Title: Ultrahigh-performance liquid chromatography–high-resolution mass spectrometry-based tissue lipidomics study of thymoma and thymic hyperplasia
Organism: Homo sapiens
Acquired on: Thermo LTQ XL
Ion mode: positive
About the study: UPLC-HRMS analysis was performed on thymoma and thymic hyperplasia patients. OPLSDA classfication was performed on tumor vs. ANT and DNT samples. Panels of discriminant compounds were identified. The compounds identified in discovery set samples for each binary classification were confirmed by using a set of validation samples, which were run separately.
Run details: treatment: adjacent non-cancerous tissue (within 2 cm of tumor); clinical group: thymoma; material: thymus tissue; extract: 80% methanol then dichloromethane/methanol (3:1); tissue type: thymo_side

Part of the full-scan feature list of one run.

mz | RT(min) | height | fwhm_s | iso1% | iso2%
102.127 | 0.16 | 3.0e5 | 14 | - | -
132.101 | 0.24 | 8.6e4 | 8 | - | -
177.033 | 0.43 | 1.2e5 | 12 | - | -
672.409 | 0.47 | 3.2e5 | 3 | 57 | -
628.382 | 0.47 | 3.0e5 | 4 | 49 | -
650.395 | 0.47 | 3.0e5 | 3 | 60 | -
694.422 | 0.47 | 2.8e5 | 3 | 56 | -
606.368 | 0.47 | 2.3e5 | 5 | 48 | -
716.435 | 0.47 | 2.1e5 | 3 | 56 | -
584.355 | 0.47 | 2.0e5 | 4 | 50 | -
104.106 | 0.47 | 1.6e5 | 4 | - | -
738.448 | 0.47 | 1.4e5 | 3 | 58 | -
562.342 | 0.47 | 1.3e5 | 4 | 48 | -
372.259 | 0.50 | 4.4e5 | 10 | - | -
416.284 | 0.50 | 1.7e5 | 9 | 10 | -
520.332 | 0.52 | 3.7e6 | 6 | 11 | 1
130.159 | 0.52 | 1.4e6 | 7 | - | -
564.358 | 0.52 | 9.9e5 | 6 | 12 | 3
102.127 | 0.52 | 6.3e5 | 5 | - | -
608.382 | 0.52 | 1.9e5 | 7 | 21 | -
300.211 | 0.52 | 1.4e5 | 8 | 25 | -
344.228 | 0.53 | 3.1e7 | 7 | 16 | 1
388.254 | 0.53 | 2.7e7 | 6 | 18 | 1
432.281 | 0.53 | 1.8e7 | 6 | 20 | 1
476.306 | 0.53 | 8.8e6 | 6 | 18 | 1
305.157 | 0.53 | 5.8e6 | 5 | 11 | 1
349.183 | 0.53 | 4.5e6 | 5 | 11 | -
393.209 | 0.53 | 3.5e6 | 4 | 7 | -
437.235 | 0.53 | 1.6e6 | 4 | 8 | -
104.106 | 0.53 | 1.5e6 | 5 | 3 | -
327.201 | 0.53 | 5.6e5 | 6 | 6 | -
481.260 | 0.53 | 4.0e5 | 5 | 15 | -
118.086 | 0.53 | 2.5e5 | 8 | - | -
652.408 | 0.53 | 8.8e4 | 8 | 29 | -
300.202 | 0.55 | 2.3e7 | 7 | 13 | 1
256.176 | 0.55 | 1.1e7 | 6 | 10 | 1
239.149 | 0.55 | 5.2e6 | 7 | 9 | -
195.123 | 0.55 | 4.3e6 | 6 | 6 | -
261.131 | 0.55 | 3.4e6 | 5 | 8 | -
212.149 | 0.55 | 2.8e6 | 6 | 5 | -
217.105 | 0.55 | 2.0e6 | 5 | 4 | -
283.175 | 0.55 | 2.0e6 | 7 | 6 | -
173.078 | 0.55 | 6.1e5 | 4 | - | -
151.096 | 0.55 | 4.7e5 | 6 | - | -
365.157 | 0.56 | 4.9e6 | 6 | 11 | 3
409.183 | 0.56 | 4.6e6 | 7 | 10 | 2
321.131 | 0.56 | 2.5e6 | 6 | 9 | 4
453.209 | 0.56 | 2.5e6 | 6 | 11 | 2
277.105 | 0.56 | 1.5e6 | 6 | 6 | 4
218.211 | 0.56 | 9.9e5 | 5 | 7 | -
497.234 | 0.56 | 7.0e5 | 7 | 10 | 4
168.123 | 0.56 | 5.3e5 | 6 | - | -
233.078 | 0.56 | 5.0e5 | 4 | - | -
262.237 | 0.56 | 3.7e5 | 6 | 8 | -
132.101 | 0.56 | 1.7e5 | 8 | - | -
541.259 | 0.56 | 1.4e5 | 7 | 22 | -
189.052 | 0.56 | 1.1e5 | 4 | - | -
196.814 | 0.56 | 7.9e4 | 7 | - | -
284.207 | 0.58 | 1.1e6 | 10 | 8 | -
328.233 | 0.58 | 9.9e5 | 9 | 7 | -
240.180 | 0.58 | 7.0e5 | 8 | 4 | -
244.191 | 0.58 | 8.5e4 | 4 | - | -
196.154 | 0.58 | 8.3e4 | 7 | - | -
246.243 | 0.59 | 1.9e6 | 5 | 10 | -
290.269 | 0.59 | 7.2e5 | 6 | 9 | -
100.075 | 0.59 | 2.9e5 | 6 | - | -
453.167 | 0.61 | 1.2e6 | 4 | 10 | 2
228.196 | 0.61 | 6.6e5 | 6 | 8 | -
404.206 | 0.61 | 2.9e5 | 5 | 14 | -
273.254 | 0.61 | 1.2e5 | 4 | - | -
867.369 | 0.62 | 3.0e5 | 4 | 40 | 13
437.191 | 0.62 | 8.8e4 | 5 | - | -
432.238 | 0.64 | 1.4e7 | 6 | 27 | 3
362.326 | 0.64 | 1.6e6 | 5 | 14 | -
274.274 | 0.65 | 2.0e7 | 6 | 17 | 1
460.269 | 0.65 | 9.5e6 | 8 | 29 | 3
318.300 | 0.65 | 8.7e6 | 6 | 20 | 1
415.211 | 0.65 | 2.0e6 | 5 | 18 | 1
688.478 | 0.65 | 9.8e5 | 4 | 23 | 4
846.439 | 0.65 | 2.3e5 | 5 | 34 | 7
230.248 | 0.68 | 5.8e5 | 6 | 8 | -
644.449 | 0.68 | 1.3e5 | 5 | 47 | -
488.298 | 0.68 | 1.0e5 | 7 | 21 | -
873.553 | 0.68 | 7.9e4 | 6 | 76 | -
763.492 | 0.69 | 5.8e5 | 5 | 72 | -
807.517 | 0.69 | 3.6e5 | 5 | 61 | -
785.504 | 0.69 | 3.3e5 | 6 | 122 | -
829.528 | 0.69 | 2.1e5 | 6 | 61 | -
851.540 | 0.69 | 1.2e5 | 6 | 96 | -
719.466 | 0.71 | 6.9e5 | 5 | 67 | -
741.479 | 0.71 | 6.8e5 | 5 | 59 | -
697.452 | 0.71 | 6.7e5 | 5 | 59 | -
675.439 | 0.71 | 5.1e5 | 6 | 58 | -
272.258 | 0.72 | 5.8e5 | 4 | 11 | -
653.426 | 0.72 | 4.4e5 | 4 | 47 | -
631.412 | 0.72 | 2.6e5 | 5 | 61 | -
609.398 | 0.72 | 1.4e5 | 5 | 56 | -
346.331 | 0.74 | 3.0e6 | 5 | 20 | 1
390.357 | 0.74 | 4.0e5 | 5 | 14 | -
294.206 | 0.74 | 1.6e5 | 4 | 9 | -
302.305 | 0.75 | 6.8e6 | 5 | 20 | 1
752.513 | 0.75 | 1.2e5 | 5 | 39 | -
534.353 | 0.75 | 7.8e4 | 5 | 41 | -
620.436 | 0.77 | 5.3e5 | 5 | 19 | 3
664.462 | 0.77 | 4.5e5 | 4 | 19 | 3
708.488 | 0.77 | 2.7e5 | 5 | 27 | 5
490.328 | 0.77 | 1.3e5 | 4 | 33 | -
512.341 | 0.77 | 1.2e5 | 5 | 10 | -
918.595 | 0.77 | 9.3e4 | 5 | 40 | -
576.410 | 0.78 | 4.8e5 | 5 | 17 | 2
296.258 | 0.78 | 3.0e5 | 6 | 10 | -
258.279 | 0.78 | 2.6e5 | 5 | 10 | -
874.570 | 0.78 | 1.1e5 | 5 | 35 | 13
834.575 | 0.78 | 8.6e4 | 6 | 41 | 9
532.383 | 0.80 | 4.2e5 | 5 | 15 | -
488.357 | 0.80 | 3.1e5 | 5 | 13 | -
341.316 | 0.80 | 3.0e5 | 5 | 11 | -
746.524 | 0.80 | 1.8e5 | 5 | 30 | 7
790.550 | 0.80 | 1.4e5 | 5 | 30 | -
830.544 | 0.80 | 1.3e5 | 5 | 38 | 8
279.159 | 0.80 | 1.3e5 | 5 | 9 | -
786.518 | 0.80 | 1.1e5 | 5 | 34 | -
368.424 | 0.82 | 3.1e5 | 5 | 16 | -
444.331 | 0.82 | 2.5e5 | 4 | 13 | -
400.305 | 0.82 | 1.9e5 | 5 | 10 | -
702.498 | 0.82 | 1.5e5 | 5 | 31 | -
658.472 | 0.82 | 1.2e5 | 5 | 29 | -
614.445 | 0.82 | 1.0e5 | 5 | 20 | -
544.338 | 0.83 | 1.1e5 | 5 | 17 | 5
415.388 | 0.83 | 8.9e4 | 6 | 16 | -
356.279 | 0.83 | 8.6e4 | 4 | - | -
370.331 | 0.83 | 8.5e4 | 6 | 16 | -
502.292 | 0.85 | 9.3e5 | 6 | 17 | 2
418.388 | 0.85 | 2.8e5 | 5 | 15 | -
300.289 | 0.85 | 2.4e5 | 5 | 10 | -
343.331 | 0.85 | 1.4e5 | 7 | 10 | -
298.274 | 0.85 | 1.0e5 | 5 | 8 | -
413.372 | 0.85 | 8.8e4 | 6 | 18 | -
374.362 | 0.86 | 2.1e6 | 6 | 22 | 1
520.338 | 0.86 | 1.4e6 | 6 | 21 | 2
284.331 | 0.86 | 7.1e5 | 6 | 18 | -
334.309 | 0.86 | 7.8e4 | 6 | 17 | -
330.336 | 0.88 | 5.5e6 | 6 | 21 | 1
478.292 | 0.88 | 2.3e6 | 6 | 25 | 1
400.378 | 0.89 | 5.7e5 | 6 | 17 | -
550.445 | 0.89 | 5.2e5 | 5 | 24 | 2
530.346 | 0.91 | 3.2e6 | 6 | 33 | 4
502.315 | 0.91 | 1.8e6 | 5 | 29 | 2
356.352 | 0.91 | 1.4e6 | 6 | 21 | 1
286.310 | 0.91 | 1.7e5 | 6 | 11 | -
485.288 | 0.91 | 1.1e5 | 5 | 18 | -
399.394 | 0.94 | 1.6e6 | 6 | 22 | 1
336.326 | 0.94 | 8.0e5 | 6 | 20 | 2
352.321 | 0.95 | 1.9e6 | 7 | 22 | 1
397.378 | 0.95 | 1.5e6 | 7 | 24 | 1
496.339 | 0.97 | 2.3e6 | 6 | 25 | 2
522.354 | 0.97 | 1.3e6 | 7 | 25 | 2
652.416 | 0.97 | 8.2e4 | 6 | 26 | -
666.433 | 0.98 | 4.9e5 | 5 | 23 | 3
121.122 | 0.98 | 1.1e5 | 54 | - | -
326.305 | 0.98 | 8.6e4 | 5 | 12 | -
480.308 | 1.00 | 1.7e6 | 7 | 25 | 1
454.291 | 1.00 | 1.5e5 | 6 | 12 | -
380.336 | 1.00 | 8.2e4 | 5 | 10 | -
402.394 | 1.02 | 6.2e5 | 5 | 20 | 1
336.310 | 1.02 | 1.1e5 | 5 | 9 | -
636.422 | 1.02 | 8.9e4 | 5 | 23 | 17
326.378 | 1.03 | 1.8e5 | 5 | 15 | -
328.320 | 1.03 | 8.4e4 | 5 | 13 | -
358.368 | 1.05 | 2.3e6 | 6 | 24 | 2
650.439 | 1.06 | 5.1e5 | 7 | 25 | 3
280.263 | 1.06 | 4.0e5 | 7 | 16 | -
663.780 | 1.06 | 1.3e5 | 6 | 133 | -
678.455 | 1.06 | 1.0e5 | 5 | 106 | -
559.518 | 1.06 | 1.0e5 | 5 | 22 | -
649.104 | 1.08 | 1.5e5 | 6 | 116 | -
964.639 | 1.08 | 1.2e5 | 6 | 91 | -
578.476 | 1.08 | 8.2e4 | 5 | 34 | -
942.628 | 1.10 | 2.2e5 | 6 | 105 | -
634.429 | 1.10 | 1.3e5 | 6 | 119 | -
314.341 | 1.10 | 8.0e4 | 4 | 10 | -
920.615 | 1.11 | 3.8e5 | 6 | 107 | -
808.569 | 1.11 | 1.7e5 | 5 | 33 | -
619.753 | 1.11 | 8.5e4 | 6 | 122 | -
399.394 | 1.13 | 7.3e5 | 6 | 22 | 1
354.336 | 1.13 | 6.0e5 | 6 | 21 | -
898.603 | 1.13 | 5.4e5 | 6 | 96 | -
102.127 | 1.13 | 2.1e5 | 5 | - | -
806.553 | 1.13 | 1.1e5 | 6 | 33 | -
876.590 | 1.14 | 6.4e5 | 7 | 99 | -
638.401 | 1.14 | 7.9e4 | 6 | 25 | -
854.577 | 1.18 | 7.7e5 | 7 | 89 | -
102.127 | 1.18 | 2.4e5 | 10 | - | -
832.564 | 1.19 | 7.3e5 | 7 | 90 | -
431.384 | 1.21 | 6.8e5 | 6 | 20 | 1
810.550 | 1.21 | 5.8e5 | 6 | 86 | -
393.205 | 1.21 | 9.1e4 | 5 | - | -
524.370 | 1.23 | 5.2e5 | 7 | 20 | 1
228.196 | 1.23 | 5.1e5 | 11 | 11 | -
537.534 | 1.23 | 1.2e5 | 4 | 22 | -
256.263 | 1.23 | 1.0e5 | 6 | 8 | -
788.537 | 1.24 | 4.1e5 | 8 | 79 | -
694.464 | 1.26 | 1.8e5 | 6 | 27 | 5
282.279 | 1.28 | 1.5e6 | 9 | 18 | 1
563.550 | 1.28 | 1.2e6 | 8 | 38 | 5
766.523 | 1.28 | 2.7e5 | 8 | 80 | -
299.305 | 1.28 | 2.2e5 | 9 | 14 | -
482.323 | 1.29 | 1.9e5 | 6 | 13 | -
244.191 | 1.31 | 5.5e5 | 11 | 11 | -
408.308 | 1.31 | 3.5e5 | 6 | 16 | -
386.326 | 1.31 | 1.3e5 | 7 | 14 | -
691.527 | 1.31 | 1.1e5 | 5 | 29 | 7
304.260 | 1.31 | 8.9e4 | 6 | 12 | -
744.509 | 1.34 | 1.7e5 | 9 | 77 | -
722.496 | 1.37 | 1.6e5 | 8 | 69 | -
102.127 | 1.41 | 2.4e5 | 7 | - | -
700.483 | 1.41 | 9.8e4 | 8 | 72 | -
678.470 | 1.43 | 3.2e5 | 8 | 27 | 3
460.268 | 1.43 | 1.0e5 | 13 | 14 | -
102.127 | 1.50 | 2.7e5 | 17 | - | -
836.599 | 1.53 | 8.1e4 | 9 | 33 | 8
806.553 | 1.58 | 1.0e5 | 11 | 30 | 6
177.033 | 1.64 | 1.1e5 | 22 | - | -
102.127 | 1.71 | 2.5e5 | 4 | 7 | -
132.101 | 1.71 | 9.5e4 | 10 | - | -
790.558 | 1.73 | 1.7e5 | 11 | 36 | 6
284.294 | 1.77 | 1.5e5 | 8 | 14 | -
567.581 | 1.77 | 8.2e4 | 5 | 26 | -
593.597 | 1.78 | 1.3e5 | 7 | 27 | 4
102.127 | 1.80 | 2.1e5 | 4 | - | -
310.310 | 1.80 | 1.6e5 | 8 | 15 | 1
391.283 | 1.84 | 1.4e5 | 18 | 18 | -
436.341 | 1.86 | 1.2e5 | 8 | 16 | 2
177.033 | 1.86 | 1.2e5 | 15 | - | -
456.440 | 1.87 | 1.1e6 | 9 | 31 | 2
102.127 | 1.87 | 2.4e5 | 16 | - | -
336.325 | 1.95 | 2.5e5 | 8 | 19 | 1
741.581 | 2.00 | 1.1e5 | 7 | 29 | 6
132.101 | 2.00 | 9.9e4 | 20 | - | -
742.635 | 2.00 | 9.7e4 | 8 | 29 | 5
429.278 | 2.00 | 7.8e4 | 10 | 14 | -
770.667 | 2.04 | 1.8e5 | 9 | 34 | 6
102.127 | 2.09 | 2.3e5 | 7 | - | -
102.127 | 2.13 | 2.5e5 | 5 | - | -
102.127 | 2.17 | 2.8e5 | 7 | - | -
102.127 | 2.27 | 2.9e5 | 8 | - | -
177.033 | 2.27 | 1.2e5 | 22 | - | -
118.086 | 2.32 | 1.0e5 | 8 | - | -
174.160 | 2.32 | 8.1e4 | 98 | - | -
102.127 | 2.38 | 2.9e5 | 8 | - | -
118.086 | 2.38 | 9.9e4 | 12 | - | -
102.127 | 2.46 | 2.7e5 | 5 | - | -
118.086 | 2.53 | 9.9e4 | 8 | - | -
102.127 | 2.55 | 2.9e5 | 9 | 6 | -
118.086 | 2.63 | 9.5e4 | 6 | - | -
177.033 | 2.67 | 1.2e5 | 6 | - | -
132.101 | 2.67 | 8.9e4 | 22 | - | -
118.086 | 2.69 | 9.7e4 | 7 | - | -
790.558 | 2.69 | 8.7e4 | 16 | 34 | 6
102.127 | 2.73 | 2.9e5 | 10 | - | -
774.563 | 2.76 | 8.4e4 | 9 | 33 | 6
174.160 | 2.76 | 8.2e4 | 25 | - | -
177.033 | 2.78 | 1.2e5 | 22 | - | -
102.127 | 2.80 | 2.5e5 | 5 | - | -
772.548 | 2.82 | 1.4e5 | 11 | 31 | -
675.676 | 2.91 | 4.8e6 | 9 | 50 | 12
338.341 | 2.91 | 2.7e6 | 10 | 24 | 2
484.471 | 2.91 | 1.1e6 | 17 | 32 | 3
355.368 | 2.91 | 4.2e5 | 9 | 21 | -
383.399 | 2.95 | 1.5e5 | 16 | 14 | -
102.127 | 3.00 | 1.9e5 | 14 | - | -
132.101 | 3.00 | 9.1e4 | 9 | - | -
102.127 | 3.03 | 2.2e5 | 4 | - | -
177.033 | 3.09 | 1.2e5 | 8 | - | -
118.086 | 3.18 | 9.0e4 | 9 | - | -
102.127 | 3.26 | 2.8e5 | 12 | - | -
118.086 | 3.28 | 8.8e4 | 3 | - | -
102.127 | 3.30 | 2.7e5 | 5 | - | -
772.548 | 3.32 | 1.2e5 | 17 | 30 | 3
516.425 | 3.37 | 2.9e5 | 10 | 27 | 3
102.127 | 3.41 | 2.8e5 | 12 | - | -
177.033 | 3.41 | 1.2e5 | 8 | - | -
132.101 | 3.43 | 8.1e4 | 8 | - | -
118.086 | 3.45 | 9.5e4 | 20 | - | -
118.086 | 3.55 | 9.4e4 | 3 | - | -
102.127 | 3.61 | 2.8e5 | 6 | - | -
177.033 | 3.61 | 1.2e5 | 10 | - | -
118.086 | 3.62 | 9.9e4 | 15 | - | -
102.127 | 3.70 | 3.1e5 | 8 | - | -
174.160 | 3.70 | 8.0e4 | 21 | - | -
118.086 | 3.72 | 9.1e4 | 5 | - | -
102.127 | 3.78 | 2.9e5 | 5 | - | -
177.033 | 3.78 | 1.2e5 | 55 | 4 | -
102.127 | 3.82 | 3.0e5 | 10 | - | -
102.127 | 3.89 | 3.0e5 | 6 | - | -
118.086 | 3.91 | 9.7e4 | 6 | - | -
132.101 | 3.97 | 9.0e4 | 16 | - | -
698.498 | 3.99 | 1.2e5 | 8 | 36 | 7
118.086 | 4.03 | 1.0e5 | 9 | - | -
102.127 | 4.08 | 3.2e5 | 6 | - | -
774.563 | 4.10 | 8.6e4 | 15 | 33 | 4
118.086 | 4.12 | 9.6e4 | 7 | - | -
556.529 | 4.14 | 4.1e5 | 9 | 36 | 3
429.372 | 4.16 | 2.8e5 | 9 | 26 | 2
448.390 | 4.16 | 1.1e5 | 8 | 17 | -
476.409 | 4.25 | 5.8e5 | 8 | 33 | 3
431.351 | 4.25 | 3.6e5 | 8 | 27 | 2
800.579 | 4.40 | 1.4e5 | 9 | 33 | -
512.503 | 4.41 | 7.0e6 | 10 | 35 | 6
102.127 | 4.45 | 3.1e5 | 5 | - | -
132.101 | 4.46 | 9.4e4 | 34 | - | -
121.122 | 4.48 | 9.8e4 | 29 | - | -
102.127 | 4.50 | 3.1e5 | 6 | - | -
118.086 | 4.53 | 9.7e4 | 4 | - | -
102.127 | 4.57 | 3.3e5 | 9 | - | -
118.086 | 4.61 | 1.0e5 | 4 | - | -
174.160 | 4.61 | 8.9e4 | 53 | - | -
145.169 | 4.61 | 8.0e4 | 14 | - | -
118.086 | 4.66 | 9.4e4 | 4 | - | -
132.101 | 4.70 | 9.3e4 | 10 | - | -
102.127 | 4.72 | 3.4e5 | 15 | - | -
800.579 | 4.77 | 1.1e5 | 15 | 33 | 4
544.456 | 4.79 | 5.6e5 | 9 | 32 | 3
516.425 | 4.79 | 2.0e5 | 9 | 26 | 2
121.122 | 4.79 | 8.4e4 | 21 | - | -
177.033 | 4.81 | 1.1e5 | 13 | - | -
118.086 | 4.81 | 1.0e5 | 10 | - | -
436.341 | 4.87 | 1.0e5 | 142 | - | -
118.086 | 4.91 | 9.8e4 | 12 | - | -
675.542 | 4.96 | 9.1e4 | 8 | 27 | 4
102.127 | 4.98 | 3.3e5 | 8 | - | -
132.101 | 5.00 | 9.2e4 | 17 | - | -
121.122 | 5.00 | 8.1e4 | 5 | - | -
102.127 | 5.05 | 3.5e5 | 9 | - | -
118.086 | 5.11 | 9.5e4 | 8 | - | -
177.033 | 5.13 | 1.1e5 | 6 | - | -
118.086 | 5.15 | 9.6e4 | 5 | - | -
145.169 | 5.17 | 8.6e4 | 17 | 4 | -
102.127 | 5.19 | 3.4e5 | 6 | - | -
118.086 | 5.20 | 1.0e5 | 6 | - | -
132.101 | 5.20 | 8.9e4 | 12 | - | -
174.160 | 5.20 | 8.4e4 | 13 | - | -
102.127 | 5.24 | 3.4e5 | 15 | - | -
132.101 | 5.28 | 8.5e4 | 5 | - | -
145.169 | 5.36 | 8.5e4 | 5 | - | -
174.160 | 5.39 | 8.6e4 | 17 | - | -
369.351 | 5.41 | 8.0e4 | 6 | 16 | -
118.086 | 5.45 | 1.1e5 | 15 | - | -
536.502 | 5.45 | 7.9e4 | 7 | 22 | 3
177.033 | 5.52 | 1.5e5 | 30 | - | -
311.013 | 5.52 | 1.3e5 | 34 | 4 | -
102.127 | 5.54 | 3.7e5 | 11 | - | -
237.091 | 5.55 | 1.8e5 | 474 | - | -
102.127 | 5.57 | 3.8e5 | 4 | - | -
584.560 | 5.57 | 3.5e5 | 8 | 33 | 3
118.086 | 5.59 | 1.1e5 | 7 | - | -
121.122 | 5.61 | 9.9e4 | 19 | - | -
102.127 | 5.66 | 3.5e5 | 8 | - | -
118.086 | 5.66 | 1.0e5 | 7 | - | -
132.101 | 5.66 | 9.7e4 | 27 | - | -
369.351 | 5.66 | 8.7e4 | 9 | 17 | 2
174.160 | 5.66 | 8.7e4 | 27 | - | -
689.559 | 5.69 | 2.3e5 | 9 | 31 | 4
118.086 | 5.75 | 9.8e4 | 3 | - | -
121.122 | 5.84 | 9.4e4 | 4 | - | -
118.086 | 5.90 | 1.0e5 | 9 | - | -
540.534 | 5.91 | 5.8e6 | 12 | 38 | 7
121.122 | 5.95 | 9.8e4 | 8 | - | -
102.127 | 5.97 | 3.5e5 | 13 | - | -
177.033 | 5.97 | 1.0e5 | 4 | - | -
145.169 | 5.97 | 8.8e4 | 12 | - | -
102.127 | 6.00 | 3.2e5 | 5 | - | -
118.086 | 6.04 | 1.0e5 | 14 | - | -
102.127 | 6.07 | 3.5e5 | 4 | - | -
536.164 | 6.09 | 3.0e5 | 12 | 45 | 21
118.086 | 6.18 | 1.0e5 | 8 | - | -
102.127 | 6.20 | 3.7e5 | 10 | - | -
121.122 | 6.22 | 9.6e4 | 18 | - | -
177.033 | 6.24 | 1.1e5 | 17 | - | -
132.101 | 6.24 | 9.4e4 | 10 | - | -
544.455 | 6.24 | 8.1e4 | 10 | 20 | 3
102.127 | 6.26 | 3.5e5 | 9 | - | -
572.487 | 6.26 | 2.3e5 | 10 | 32 | 3
145.169 | 6.26 | 8.4e4 | 13 | - | -
806.569 | 6.30 | 1.5e5 | 9 | 39 | 7
174.160 | 6.37 | 9.4e4 | 32 | - | -
118.086 | 6.39 | 1.0e5 | 13 | - | -
145.169 | 6.43 | 8.4e4 | 11 | - | -
177.033 | 6.45 | 1.1e5 | 17 | - | -
102.127 | 6.46 | 3.6e5 | 10 | - | -
102.127 | 6.52 | 3.1e5 | 4 | - | -
132.101 | 6.52 | 8.6e4 | 9 | - | -
102.127 | 6.56 | 3.1e5 | 9 | - | -
703.575 | 6.61 | 4.5e6 | 13 | 45 | 10
706.537 | 6.63 | 2.2e5 | 12 | 27 | 5
121.122 | 6.67 | 9.7e4 | 20 | - | -
102.127 | 6.74 | 3.2e5 | 7 | - | -
118.086 | 6.74 | 9.7e4 | 9 | - | -
121.122 | 6.75 | 1.0e5 | 14 | - | -
118.086 | 6.79 | 1.0e5 | 10 | - | -
